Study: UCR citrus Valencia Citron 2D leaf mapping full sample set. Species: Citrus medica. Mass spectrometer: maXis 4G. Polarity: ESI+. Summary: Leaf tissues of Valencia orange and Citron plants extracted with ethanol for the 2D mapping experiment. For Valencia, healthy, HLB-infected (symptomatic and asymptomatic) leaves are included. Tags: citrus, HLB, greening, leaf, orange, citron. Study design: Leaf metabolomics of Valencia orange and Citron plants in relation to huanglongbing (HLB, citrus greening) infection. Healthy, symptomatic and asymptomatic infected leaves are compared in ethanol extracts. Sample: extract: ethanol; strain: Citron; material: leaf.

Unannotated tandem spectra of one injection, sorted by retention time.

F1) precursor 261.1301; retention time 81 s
#m/z (Th)	relative abundance
261.131	1.000
210.144	0.109
164.943	0.096
224.978	0.093
170.003	0.083
177.007	0.077
119.055	0.073
86.095	0.067
116.984	0.057
141.998	0.051
80.935	0.038

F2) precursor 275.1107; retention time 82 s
#m/z (Th)	relative abundance
275.112	1.000
234.101	0.101
85.024	0.098
232.081	0.098
84.046	0.092
231.049	0.092
115.003	0.089
81.032	0.086
174.961	0.073
130.049	0.064
273.094	0.064
251.059	0.055

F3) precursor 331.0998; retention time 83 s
#m/z (Th)	relative abundance
331.098	1.000
149.058	0.160
105.036	0.076
219.959	0.068
109.027	0.062
224.014	0.060
271.023	0.060
273.964	0.060
191.054	0.057
301.043	0.057
92.896	0.051
195.023	0.043
298.083	0.038
297.080	0.030

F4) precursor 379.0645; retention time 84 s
#m/z (Th)	relative abundance
379.069	1.000
233.026	0.486
147.045	0.218
264.946	0.140
212.016	0.119
277.117	0.115
189.037	0.111
85.031	0.099
161.004	0.099
278.985	0.099
253.148	0.091
354.932	0.091
355.125	0.091
200.077	0.086
351.074	0.086
377.144	0.086
189.086	0.074
194.029	0.070
286.002	0.066
249.014	0.058
202.862	0.049

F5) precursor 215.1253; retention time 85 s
#m/z (Th)	relative abundance
215.126	1.000
84.962	0.112
181.097	0.103
159.049	0.100
198.066	0.082
107.083	0.079
141.005	0.076
158.995	0.076
200.097	0.076
196.921	0.066
186.054	0.063
125.987	0.048
167.975	0.045

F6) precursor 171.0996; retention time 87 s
#m/z (Th)	relative abundance
171.101	1.000
130.948	0.087
149.902	0.084
153.092	0.077
144.144	0.040

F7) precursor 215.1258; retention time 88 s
#m/z (Th)	relative abundance
215.125	1.000
110.015	0.044
193.945	0.033
102.971	0.018

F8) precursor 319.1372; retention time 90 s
#m/z (Th)	relative abundance
319.136	1.000
261.157	0.075
261.098	0.055
264.144	0.052
163.057	0.049
261.130	0.049
317.129	0.049
203.026	0.039
84.082	0.034
218.961	0.034
188.067	0.032
205.965	0.032
138.094	0.031
119.055	0.029
204.101	0.029
309.124	0.029

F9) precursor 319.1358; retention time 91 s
#m/z (Th)	relative abundance
319.137	1.000
261.133	0.121
171.099	0.058
317.120	0.049
86.095	0.031
145.928	0.031
223.061	0.028
271.082	0.028
105.041	0.025
221.016	0.025
119.085	0.022
147.042	0.021
172.101	0.021
156.101	0.018

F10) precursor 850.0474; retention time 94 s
#m/z (Th)	relative abundance
808.001	1.000
808.989	0.141
165.957	0.119
607.056	0.119
227.000	0.112
245.941	0.109
395.008	0.109
153.055	0.106
697.989	0.106
167.940	0.103
808.955	0.103
362.982	0.099
850.058	0.099
340.921	0.096
247.980	0.083
367.968	0.077
570.663	0.077
347.048	0.074
218.989	0.070
448.076	0.070
479.011	0.070
809.943	0.070

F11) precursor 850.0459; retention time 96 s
#m/z (Th)	relative abundance
807.993	1.000
850.045	0.310
578.554	0.205
669.672	0.186
804.560	0.162
307.045	0.157
245.942	0.152
317.928	0.152
496.187	0.148
635.973	0.129
352.978	0.124
563.942	0.124
379.033	0.119
411.958	0.119
515.970	0.114
167.934	0.109
177.053	0.109
200.920	0.109
233.032	0.109
754.151	0.109
770.988	0.109
279.018	0.105

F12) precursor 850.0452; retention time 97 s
#m/z (Th)	relative abundance
808.005	1.000
809.005	0.171
675.976	0.157
533.016	0.112
349.110	0.101
247.938	0.098
340.947	0.095
619.968	0.095
203.073	0.092
398.085	0.092
186.032	0.090
808.078	0.087
755.244	0.081
695.964	0.078
174.998	0.076
267.029	0.073
694.002	0.073
810.038	0.073
466.178	0.070
147.038	0.067
212.913	0.067
241.946	0.067

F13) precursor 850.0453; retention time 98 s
#m/z (Th)	relative abundance
807.998	1.000
228.910	0.155
177.061	0.151
248.911	0.144
675.972	0.137
807.942	0.137
809.044	0.137
155.984	0.130
809.001	0.130
850.045	0.113
451.914	0.109
676.018	0.109
359.977	0.102
716.953	0.102
139.032	0.099
219.032	0.095
230.916	0.095
705.282	0.095
217.070	0.088
392.054	0.088
656.983	0.088
790.992	0.088

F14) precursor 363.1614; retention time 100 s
#m/z (Th)	relative abundance
363.162	1.000
305.157	0.205
321.049	0.076
87.047	0.060
174.967	0.055
266.995	0.055
97.029	0.053
294.063	0.051
160.975	0.049
349.000	0.049
191.020	0.047
196.052	0.043
305.195	0.041
215.017	0.039
361.189	0.039
254.042	0.035
305.100	0.023
361.143	0.023

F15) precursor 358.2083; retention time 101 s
#m/z (Th)	relative abundance
147.044	1.000
177.052	0.351
341.178	0.286
148.054	0.238
215.015	0.234
342.184	0.160
263.096	0.156
88.036	0.143
176.101	0.139
119.047	0.134
229.098	0.125
120.052	0.117
178.111	0.117
228.041	0.117
143.001	0.104
245.073	0.104
318.067	0.104
162.022	0.100
191.092	0.100
149.022	0.095
147.069	0.091
162.070	0.091

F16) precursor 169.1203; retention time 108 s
#m/z (Th)	relative abundance
169.121	1.000
128.943	0.101
151.072	0.095
125.095	0.079
166.002	0.079
129.128	0.076
109.103	0.066
151.094	0.054

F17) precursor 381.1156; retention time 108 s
#m/z (Th)	relative abundance
381.118	1.000
177.054	0.197
169.025	0.189
233.025	0.173
148.046	0.133
188.041	0.133
119.059	0.125
295.013	0.120
366.156	0.120
154.093	0.116
238.085	0.116
234.037	0.112
303.034	0.108
118.036	0.104
203.153	0.096
219.057	0.092
187.070	0.088
300.032	0.088
235.037	0.080
363.314	0.076
147.045	0.072
89.056	0.068

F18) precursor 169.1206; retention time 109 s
#m/z (Th)	relative abundance
169.122	1.000
151.099	0.085
123.972	0.083
150.018	0.057

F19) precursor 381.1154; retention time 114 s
#m/z (Th)	relative abundance
381.120	1.000
379.063	0.194
199.047	0.085
363.040	0.065
233.028	0.061
218.980	0.051
301.052	0.048
171.108	0.046
202.018	0.046
146.993	0.044
219.063	0.044
325.094	0.044

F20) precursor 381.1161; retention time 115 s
#m/z (Th)	relative abundance
381.119	1.000
233.022	0.119
169.023	0.107
147.046	0.064
235.024	0.062
307.048	0.062
271.067	0.052
145.030	0.050
137.064	0.048
157.039	0.044
379.103	0.044
182.095	0.042
187.074	0.042
234.021	0.042
278.110	0.040
173.055	0.038
293.091	0.036
379.070	0.036
177.051	0.028

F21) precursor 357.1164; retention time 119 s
#m/z (Th)	relative abundance
357.116	1.000
147.044	0.353
203.072	0.135
233.079	0.127
145.058	0.105
137.062	0.084
165.052	0.078
221.048	0.078
204.074	0.076
323.092	0.076
217.054	0.073
246.936	0.070
157.025	0.067
167.094	0.067
193.056	0.067
349.137	0.067
119.040	0.065
213.036	0.062
215.091	0.059
86.097	0.057
148.063	0.054
269.088	0.054

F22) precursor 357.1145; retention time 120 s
#m/z (Th)	relative abundance
357.115	1.000
147.042	0.387
313.129	0.147
327.082	0.064
183.032	0.059
195.074	0.054
259.104	0.054
119.046	0.047
116.977	0.046
245.079	0.046
323.059	0.046
250.098	0.044
263.096	0.041
166.047	0.039
165.056	0.038
271.041	0.038
147.099	0.034
213.068	0.034
181.049	0.033
289.052	0.033
323.085	0.033
179.083	0.029

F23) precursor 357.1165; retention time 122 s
#m/z (Th)	relative abundance
357.114	1.000
147.044	0.415
289.057	0.063
341.214	0.060
89.062	0.051
331.047	0.046
165.059	0.042
197.113	0.042
271.123	0.039
219.018	0.038
313.130	0.038
307.099	0.033
86.089	0.031
103.072	0.031
184.986	0.030
187.057	0.030
261.117	0.030
249.066	0.029
234.069	0.028
333.061	0.028
163.036	0.027
166.059	0.027

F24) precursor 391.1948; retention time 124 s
#m/z (Th)	relative abundance
391.194	1.000
334.061	0.235
268.185	0.141
313.132	0.141
169.061	0.122
339.069	0.122
195.099	0.117
197.063	0.117
345.060	0.113
221.117	0.099
330.987	0.099
145.033	0.094
215.024	0.094
385.958	0.089
331.111	0.080
223.062	0.075

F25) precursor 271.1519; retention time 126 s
#m/z (Th)	relative abundance
271.154	1.000
269.138	0.092
237.037	0.090
219.094	0.087
156.972	0.084
174.991	0.081
219.140	0.081
245.064	0.069
248.988	0.069
137.086	0.064
199.084	0.046

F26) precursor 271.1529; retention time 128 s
#m/z (Th)	relative abundance
271.153	1.000
247.081	0.112
143.014	0.056
140.985	0.047
250.981	0.043
154.043	0.041
110.974	0.040
229.105	0.040
230.082	0.038
203.109	0.037
216.102	0.037
158.993	0.034
116.074	0.032
166.089	0.032
107.085	0.031
98.969	0.029
179.023	0.029
174.987	0.028
198.972	0.028
245.033	0.022
191.023	0.018

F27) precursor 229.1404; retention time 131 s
#m/z (Th)	relative abundance
229.141	1.000
147.041	0.091
217.077	0.075
164.084	0.072
112.996	0.065
180.108	0.065
109.102	0.063
165.114	0.063
204.972	0.063
219.089	0.063
128.938	0.061
163.021	0.058
175.144	0.058
182.095	0.054
186.955	0.047
189.042	0.044
84.959	0.037
119.049	0.037

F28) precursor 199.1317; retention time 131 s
#m/z (Th)	relative abundance
199.131	1.000
119.087	0.135
128.951	0.114
183.153	0.107
123.075	0.103
156.977	0.103
174.051	0.103
135.950	0.096
153.130	0.093
176.977	0.093
83.086	0.089
76.926	0.078
107.087	0.064
165.095	0.064
176.014	0.064
140.120	0.060
153.960	0.053

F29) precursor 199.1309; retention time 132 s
#m/z (Th)	relative abundance
199.129	1.000
123.082	0.199
107.086	0.142
113.095	0.110
195.017	0.103
101.058	0.099
128.950	0.099
153.960	0.096
157.106	0.096
165.130	0.096
161.098	0.092
147.124	0.085
163.112	0.082
168.071	0.082
179.099	0.074
125.094	0.071
181.118	0.064
159.035	0.057

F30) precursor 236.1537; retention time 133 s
#m/z (Th)	relative abundance
173.101	1.000
103.077	0.116
154.070	0.091
136.074	0.086
171.897	0.086
113.993	0.081
155.102	0.081
174.102	0.081
177.055	0.078
161.084	0.076
145.023	0.073
159.083	0.073
217.075	0.068
164.095	0.066
109.097	0.063
194.106	0.063
158.093	0.061
145.057	0.058
201.085	0.058
219.926	0.058
207.046	0.056
131.002	0.053

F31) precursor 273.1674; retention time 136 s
#m/z (Th)	relative abundance
273.169	1.000
271.157	0.044
174.975	0.017
156.984	0.015
208.008	0.011
232.042	0.009

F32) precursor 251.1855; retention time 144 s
#m/z (Th)	relative abundance
117.093	1.000
242.999	0.355
175.137	0.262
223.004	0.117
115.075	0.114
155.065	0.107
216.974	0.107
244.006	0.107
118.098	0.103
132.963	0.103
173.052	0.097
228.036	0.093
136.113	0.086
234.910	0.086
110.069	0.079
151.070	0.079
229.031	0.076
239.096	0.072
193.930	0.069
208.990	0.069
241.017	0.069
181.109	0.062

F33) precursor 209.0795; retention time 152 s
#m/z (Th)	relative abundance
209.080	1.000
124.077	0.167
167.042	0.133
93.071	0.129
119.055	0.129
182.981	0.109
154.967	0.105
191.053	0.100
167.102	0.090
125.989	0.076

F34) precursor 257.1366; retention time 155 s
#m/z (Th)	relative abundance
257.136	1.000
139.015	0.114
199.027	0.089
211.188	0.089
189.021	0.076
117.075	0.073
140.988	0.066
211.039	0.054
147.039	0.047
255.119	0.047
239.125	0.038

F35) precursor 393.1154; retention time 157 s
#m/z (Th)	relative abundance
393.120	1.000
349.128	0.238
296.160	0.137
374.051	0.125
199.131	0.112
259.051	0.112
191.969	0.108
214.025	0.108
321.024	0.104
155.098	0.092
203.021	0.092
315.097	0.088
177.057	0.083
173.057	0.079
227.122	0.075
351.046	0.075
370.131	0.062
155.049	0.058
109.026	0.046

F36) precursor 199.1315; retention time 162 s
#m/z (Th)	relative abundance
199.131	1.000
153.059	0.115
123.117	0.108
107.092	0.096
146.962	0.096
159.972	0.089
118.946	0.070
159.943	0.070
158.017	0.067
177.970	0.067
180.150	0.057
182.129	0.054
158.966	0.038

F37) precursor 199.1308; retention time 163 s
#m/z (Th)	relative abundance
199.129	1.000
181.124	0.106
181.157	0.102
85.065	0.093
139.069	0.084
146.964	0.073
98.976	0.062
173.982	0.057
123.082	0.055
141.086	0.046
153.125	0.046
106.992	0.044
176.922	0.042
140.945	0.031

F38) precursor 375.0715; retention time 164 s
#m/z (Th)	relative abundance
375.073	1.000
229.032	0.743
147.043	0.423
169.023	0.320
373.180	0.127
182.064	0.112
256.857	0.107
199.125	0.092
183.024	0.080
183.064	0.077
207.016	0.077
329.255	0.074
148.036	0.071
281.045	0.068
85.024	0.065
188.952	0.065
230.037	0.062
119.049	0.059
301.065	0.059
230.116	0.056
337.072	0.056
355.068	0.056

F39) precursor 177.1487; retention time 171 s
#m/z (Th)	relative abundance
145.031	1.000
117.033	0.921
149.056	0.858
117.093	0.746
101.096	0.413
129.012	0.413
152.026	0.397
107.047	0.365
118.092	0.349
146.031	0.318
161.096	0.318
106.040	0.254
145.054	0.238

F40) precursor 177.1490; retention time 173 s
#m/z (Th)	relative abundance
145.030	1.000
117.037	0.698
149.059	0.604
146.029	0.268
154.030	0.215
147.041	0.201
98.971	0.175
129.091	0.148
146.959	0.148
109.098	0.134
91.053	0.107

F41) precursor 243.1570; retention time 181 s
#m/z (Th)	relative abundance
243.157	1.000
181.123	0.050
125.101	0.047
208.128	0.043
106.943	0.040
145.041	0.040
127.043	0.037
162.044	0.035
195.966	0.032
200.972	0.029
197.981	0.028
183.142	0.026
189.007	0.023
207.015	0.021

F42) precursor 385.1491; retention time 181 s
#m/z (Th)	relative abundance
385.149	1.000
177.054	0.127
157.022	0.056
84.961	0.055
131.074	0.055
308.669	0.050
243.092	0.043
118.035	0.042
353.047	0.039
134.028	0.037
280.956	0.034
365.051	0.032
178.052	0.031
367.138	0.031
280.152	0.029
383.275	0.029
137.062	0.027
383.071	0.024

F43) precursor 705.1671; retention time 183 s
#m/z (Th)	relative abundance
147.044	1.000
119.050	0.271
335.070	0.109
213.092	0.104
579.989	0.092
91.059	0.090
477.140	0.084
148.047	0.078
287.044	0.059
143.005	0.057
143.034	0.057
163.084	0.057
188.985	0.057
189.037	0.057
530.097	0.057
316.072	0.055
149.051	0.053
161.045	0.053
168.951	0.053
169.081	0.053
193.049	0.053
535.181	0.051

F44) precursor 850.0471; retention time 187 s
#m/z (Th)	relative abundance
807.999	1.000
675.983	0.191
809.005	0.171
459.147	0.110
245.938	0.099
319.931	0.099
625.131	0.091
473.196	0.088
254.969	0.086
501.595	0.086
177.054	0.083
151.075	0.080
228.905	0.080
579.084	0.080
387.131	0.075
183.940	0.072
258.015	0.072
486.990	0.072
217.047	0.066
252.057	0.066
292.076	0.066
299.925	0.066

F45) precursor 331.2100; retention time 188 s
#m/z (Th)	relative abundance
331.212	1.000
329.194	0.421
161.141	0.164
329.153	0.138
151.065	0.099
258.150	0.095
221.029	0.086
169.050	0.076
207.141	0.076
198.161	0.069
283.110	0.069
162.030	0.062
269.037	0.062
316.085	0.062
130.101	0.059
216.984	0.059
283.075	0.059
208.144	0.049
329.117	0.043
121.100	0.039

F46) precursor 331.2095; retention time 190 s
#m/z (Th)	relative abundance
331.212	1.000
329.186	0.392
125.059	0.144
292.073	0.139
152.079	0.134
271.059	0.129
179.143	0.120
123.118	0.115
149.057	0.110
284.998	0.110
122.107	0.105
269.081	0.096
323.136	0.086
311.148	0.077
162.134	0.062
249.024	0.062
161.133	0.053
277.076	0.053

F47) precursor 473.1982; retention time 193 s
#m/z (Th)	relative abundance
473.202	1.000
147.044	0.179
249.109	0.127
235.001	0.120
423.133	0.120
471.195	0.120
121.062	0.117
179.109	0.117
107.084	0.114
191.143	0.104
384.136	0.104
208.087	0.101
381.215	0.091
127.009	0.088
315.127	0.088
195.096	0.084
273.034	0.084
299.150	0.081
321.146	0.081
392.439	0.081
401.153	0.081
107.049	0.078

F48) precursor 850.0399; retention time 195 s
#m/z (Th)	relative abundance
807.998	1.000
808.998	0.204
272.997	0.166
146.109	0.157
675.984	0.157
259.962	0.149
850.039	0.145
186.950	0.132
456.002	0.132
694.621	0.128
312.944	0.123
330.870	0.123
678.932	0.115
444.947	0.111
579.067	0.111
137.058	0.106
323.919	0.106
419.156	0.102
425.123	0.102
209.082	0.098
253.987	0.098
329.208	0.098

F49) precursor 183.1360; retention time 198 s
#m/z (Th)	relative abundance
183.135	1.000
123.116	0.116
95.048	0.100
148.982	0.091
130.965	0.081
141.965	0.078
141.916	0.072
95.086	0.069
113.962	0.047

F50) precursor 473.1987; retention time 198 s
#m/z (Th)	relative abundance
473.200	1.000
209.147	0.101
471.199	0.091
471.235	0.085
207.112	0.082
107.108	0.080
245.090	0.067
275.132	0.067
393.200	0.062
343.182	0.056
215.091	0.053
159.081	0.051
307.165	0.050
363.131	0.048
209.234	0.046
215.140	0.046
217.119	0.046
409.053	0.046
190.977	0.045
194.092	0.043
358.163	0.043
151.040	0.042

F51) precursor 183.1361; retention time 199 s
#m/z (Th)	relative abundance
183.134	1.000
141.962	0.141
147.971	0.097
119.018	0.094
159.973	0.078
88.931	0.066
113.960	0.056
145.018	0.056
90.944	0.053
107.949	0.053
149.136	0.053
132.952	0.050
179.055	0.047
155.992	0.038

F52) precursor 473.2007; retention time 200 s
#m/z (Th)	relative abundance
473.199	1.000
471.255	0.084
471.200	0.079
135.079	0.051
191.144	0.044
293.161	0.043
153.076	0.040
383.201	0.037
297.195	0.035
193.090	0.034
182.072	0.032
220.071	0.032
227.086	0.032
173.076	0.031
204.942	0.029
243.138	0.029
393.180	0.029
209.130	0.028
172.130	0.027
384.170	0.027
435.234	0.027
231.129	0.026

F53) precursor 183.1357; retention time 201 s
#m/z (Th)	relative abundance
183.136	1.000
141.959	0.185
109.101	0.089
136.075	0.067
161.940	0.059
161.012	0.057
166.022	0.054
113.059	0.052
143.037	0.052
159.968	0.052
90.942	0.047
107.943	0.044
177.043	0.044
100.947	0.042

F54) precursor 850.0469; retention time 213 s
#m/z (Th)	relative abundance
808.000	1.000
147.044	0.354
245.941	0.197
395.095	0.197
809.002	0.193
675.984	0.161
805.248	0.141
379.220	0.137
452.946	0.125
737.719	0.125
850.043	0.116
339.009	0.112
339.042	0.112
341.105	0.112
357.151	0.112
583.994	0.108
234.980	0.104
582.175	0.104
625.131	0.104
253.996	0.100
609.983	0.100
768.223	0.100

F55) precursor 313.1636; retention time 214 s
#m/z (Th)	relative abundance
313.160	1.000
149.057	0.166
105.035	0.114
98.031	0.103
98.965	0.103
95.085	0.100
156.986	0.093
296.230	0.093
311.182	0.090
247.067	0.083
132.959	0.079
211.983	0.069
145.111	0.065
253.153	0.052

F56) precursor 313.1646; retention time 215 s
#m/z (Th)	relative abundance
313.161	1.000
284.092	0.145
119.084	0.125
311.186	0.117
228.144	0.113
118.072	0.109
91.053	0.102
233.155	0.094
298.155	0.086
255.089	0.059
161.096	0.055
101.094	0.051
220.005	0.051

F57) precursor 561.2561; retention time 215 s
#m/z (Th)	relative abundance
561.252	1.000
559.127	0.111
268.049	0.102
384.124	0.102
559.263	0.095
231.135	0.092
436.191	0.089
232.001	0.086
300.146	0.086
475.209	0.077
507.508	0.077
437.010	0.074
559.383	0.074
147.049	0.071
307.154	0.071
376.050	0.065
406.151	0.062
525.163	0.062
416.167	0.058
529.035	0.058
231.047	0.055
285.106	0.055

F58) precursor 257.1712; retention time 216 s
#m/z (Th)	relative abundance
257.175	1.000
139.145	0.113
207.016	0.088
170.945	0.072
119.051	0.069
173.981	0.057
197.080	0.057
155.106	0.053
214.979	0.044
173.016	0.035

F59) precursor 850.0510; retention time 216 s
#m/z (Th)	relative abundance
807.998	1.000
809.012	0.390
246.915	0.234
850.050	0.206
225.151	0.161
273.057	0.138
319.922	0.133
583.176	0.133
608.227	0.128
250.940	0.119
263.126	0.115
561.964	0.115
639.309	0.115
261.107	0.110
452.939	0.110
392.053	0.106
652.070	0.106
212.916	0.101
231.059	0.101
269.128	0.101
587.202	0.101
847.158	0.101

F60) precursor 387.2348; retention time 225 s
#m/z (Th)	relative abundance
387.236	1.000
297.065	0.037
307.117	0.026
230.108	0.024
230.030	0.021
238.136	0.021
245.149	0.021
123.079	0.020
174.980	0.020
145.047	0.019
189.130	0.018
243.143	0.018
305.184	0.018
367.180	0.018
367.244	0.018
233.099	0.017
370.986	0.015
345.027	0.014
385.231	0.014
257.084	0.014
